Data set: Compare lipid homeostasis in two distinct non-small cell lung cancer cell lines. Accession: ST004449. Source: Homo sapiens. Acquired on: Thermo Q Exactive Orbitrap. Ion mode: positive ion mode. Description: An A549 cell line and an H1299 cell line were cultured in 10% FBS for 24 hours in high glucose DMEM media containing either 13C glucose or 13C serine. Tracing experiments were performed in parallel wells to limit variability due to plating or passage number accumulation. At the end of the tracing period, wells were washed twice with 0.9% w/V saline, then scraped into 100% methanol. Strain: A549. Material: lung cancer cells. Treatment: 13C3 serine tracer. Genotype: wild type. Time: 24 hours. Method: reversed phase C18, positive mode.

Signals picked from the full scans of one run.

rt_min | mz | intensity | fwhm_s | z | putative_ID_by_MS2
13.48 | 798.6000 | 5.0e6 | 8 | 1 | C45H85NO8P+
13.49 | 796.6185 | 5.3e6 | 8 | 1 |
13.49 | 834.6696 | 5.2e6 | 6 | - |
13.49 | 832.6622 | 3.2e6 | 6 | 1 |
13.51 | 774.6367 | 2.0e7 | 9 | 1 | PC O-36:1, C44H88NO7P [M+H]+
13.55 | 813.6842 | 2.3e8 | 7 | 1 | SM 42:2;O2, C47H93N2O6P [M+H]+
13.55 | 835.6655 | 7.3e7 | 7 | 1 | C47H93N2NaO6P+
13.55 | 917.6693 | 3.3e6 | 8 | 1 |
13.55 | 851.6373 | 2.8e6 | 8 | 1 | C47H93KN2O6P+
13.56 | 838.6747 | 2.4e7 | 7 | 1 |
13.58 | 780.5897 | 1.0e7 | 7 | 1 | C45H83NO7P+
13.58 | 802.5722 | 3.1e6 | 7 | - | C45H82NNaO7P+
13.59 | 790.6316 | 1.2e7 | 7 | 1 | PC 36:0, C44H88NO8P [M+H]+
13.59 | 866.6623 | 4.5e6 | 15 | 1 |
13.59 | 893.6241 | 3.9e6 | 9 | 1 |
13.59 | 812.6143 | 3.4e6 | 8 | - |
13.66 | 591.4956 | 1.6e7 | 6 | 1 |
13.66 | 551.5031 | 1.4e7 | 6 | 1 | C35H67O4+
13.66 | 313.2733 | 8.4e6 | 6 | 1 |
13.66 | 586.5403 | 7.5e6 | 6 | 1 | DG 32:0, C35H68O5 [M+NH4]+
13.68 | 774.6009 | 9.2e6 | 9 | 1 | C43H85NO8P+
13.69 | 796.5825 | 3.0e6 | 9 | 1 |
13.72 | 370.3544 | 2.9e6 | 35 | - |
13.74 | 824.6513 | 3.5e6 | 7 | 1 | PC O-40:4, C48H90NO7P [M+H]+
13.75 | 725.3965 | 4.2e8 | 6 | 1 |
13.75 | 730.3509 | 1.2e8 | 6 | 1 |
13.75 | 746.3251 | 1.1e7 | 6 | 1 |
13.75 | 812.3547 | 5.3e6 | 6 | 1 |
13.76 | 816.6473 | 4.1e7 | 8 | 1 | PC 38:1, C46H90NO8P [M+H]+
13.76 | 838.6292 | 1.0e7 | 9 | 1 | C46H90NNaO8P+
13.78 | 840.6980 | 3.2e6 | 15 | - |
13.78 | 841.7055 | 2.9e6 | 8 | 1 |
13.79 | 669.6287 | 1.2e7 | 6 | 1 |
13.79 | 369.3511 | 1.0e7 | 35 | - | C27H45+
13.79 | 719.5742 | 5.1e6 | 16 | 1 |
13.81 | 714.6188 | 3.7e6 | 17 | - | CE 22:6, C49H76O2 [M+NH4]+
13.84 | 617.5111 | 2.1e7 | 8 | 1 |
13.84 | 789.6840 | 1.7e7 | 8 | 1 | SM 40:0;O2, C45H93N2O6P [M+H]+
13.84 | 612.5559 | 1.5e7 | 8 | 1 | DG 34:1, C37H70O5 [M+NH4]+
13.84 | 339.2889 | 5.3e6 | 7 | 1 | C21H39O3+
13.84 | 811.6658 | 5.0e6 | 9 | 1 |
13.85 | 577.5187 | 1.2e7 | 7 | 1 | C37H69O4+
13.85 | 800.6165 | 3.3e6 | 12 | 1 | C45H87NO8P+
13.89 | 831.6956 | 1.5e7 | 9 | 1 |
13.89 | 842.6631 | 1.3e7 | 11 | 1 | C48H92NO8P [M+H]+
13.89 | 864.6450 | 3.8e6 | 11 | 1 |
13.89 | 855.6849 | 2.9e6 | 9 | 1 |
13.92 | 815.6989 | 2.9e7 | 8 | 1 | SM 42:1;O2, C47H95N2O6P [M+H]+
13.92 | 801.6847 | 1.9e7 | 8 | 1 |
13.92 | 837.6810 | 9.3e6 | 7 | 1 |
13.92 | 823.6662 | 5.7e6 | 7 | 1 |
13.92 | 782.6055 | 5.4e6 | 7 | 1 | C45H85NO7P+
13.98 | 850.6740 | 2.8e7 | 6 | 1 |
13.98 | 810.6820 | 2.0e7 | 6 | 1 | HexCer 42:2;O2, C48H91NO8 [M+H]+
13.98 | 828.6944 | 1.1e7 | 6 | 1 |
13.98 | 648.6285 | 4.0e6 | 7 | 1 | Cer 42:2;O2, C42H81NO3 [M+H]+
13.99 | 827.7012 | 5.3e6 | 8 | - |
14.04 | 643.5272 | 5.1e6 | 9 | 1 |
14.04 | 638.5718 | 4.3e6 | 9 | 1 | DG 36:2, C39H72O5 [M+NH4]+
14.17 | 758.6061 | 5.5e6 | 9 | 1 |
14.17 | 868.6797 | 3.3e6 | 17 | 1 | PC 42:3, C50H94NO8P [M+H]+
14.23 | 593.5979 | 4.8e6 | 7 | 1 |
14.26 | 836.6859 | 2.0e7 | 7 | - |
14.26 | 834.6792 | 1.2e7 | 7 | 1 |
14.26 | 814.7045 | 1.0e7 | 6 | - |
14.26 | 796.6936 | 7.1e6 | 7 | 1 |
14.26 | 812.6978 | 6.0e6 | 6 | 1 |
14.26 | 794.6869 | 4.5e6 | 6 | 1 |
14.36 | 815.7002 | 2.1e8 | 8 | 1 | SM 42:1;O2, C47H95N2O6P [M+H]+
14.36 | 837.6814 | 7.4e7 | 8 | 1 |
14.36 | 840.6906 | 2.6e7 | 8 | 1 |
14.36 | 897.6447 | 6.1e6 | 8 | 1 |
14.36 | 895.6401 | 5.4e6 | 9 | 1 |
14.36 | 919.6849 | 3.6e6 | 8 | 1 |
14.40 | 967.8798 | 9.7e6 | 7 | 1 |
14.40 | 802.6678 | 2.8e6 | 10 | 1 | PC O-38:1, C46H92NO7P [M+H]+
14.43 | 863.6976 | 3.5e6 | 9 | 1 | C49H97N2O6P [M+Na]+
14.44 | 841.7163 | 1.0e7 | 9 | 1 | SM 44:2;O2, C49H97N2O6P [M+H]+
14.44 | 606.6090 | 3.2e6 | 6 | 1 |
14.47 | 645.5578 | 8.5e6 | 17 | 1 | C43H74O2 [M+Na]+
14.47 | 537.5238 | 3.8e6 | 6 | 1 |
14.47 | 577.5166 | 3.5e6 | 6 | 1 |
14.54 | 632.6249 | 8.0e6 | 6 | 1 |
14.54 | 672.6173 | 7.9e6 | 6 | 1 |
14.54 | 670.6104 | 4.6e6 | 6 | - |
14.54 | 650.6353 | 3.8e6 | 6 | 1 |
14.54 | 671.6140 | 3.4e6 | 6 | - |
14.56 | 630.6182 | 5.0e6 | 7 | - |
14.56 | 631.6214 | 3.7e6 | 7 | - |
14.59 | 614.5716 | 7.7e6 | 7 | 1 | DG 34:0, C37H72O5 [M+NH4]+
14.59 | 341.3046 | 4.7e6 | 7 | 1 | C21H41O3+
14.59 | 313.2733 | 4.1e6 | 9 | 1 |
14.60 | 619.5269 | 1.6e7 | 7 | 1 |
14.62 | 579.5344 | 1.6e7 | 8 | 1 | C37H71O4+
14.67 | 844.6789 | 1.2e7 | 11 | 1 | PC 40:1, C48H94NO8P [M+H]+
14.67 | 866.6609 | 3.1e6 | 11 | 1 | C48H94NNaO8P+
14.69 | 753.4279 | 2.2e8 | 6 | 1 |
14.69 | 758.3824 | 6.7e7 | 6 | 1 |
14.69 | 774.3563 | 6.7e6 | 8 | 1 |
14.69 | 840.3859 | 3.2e6 | 7 | 1 |
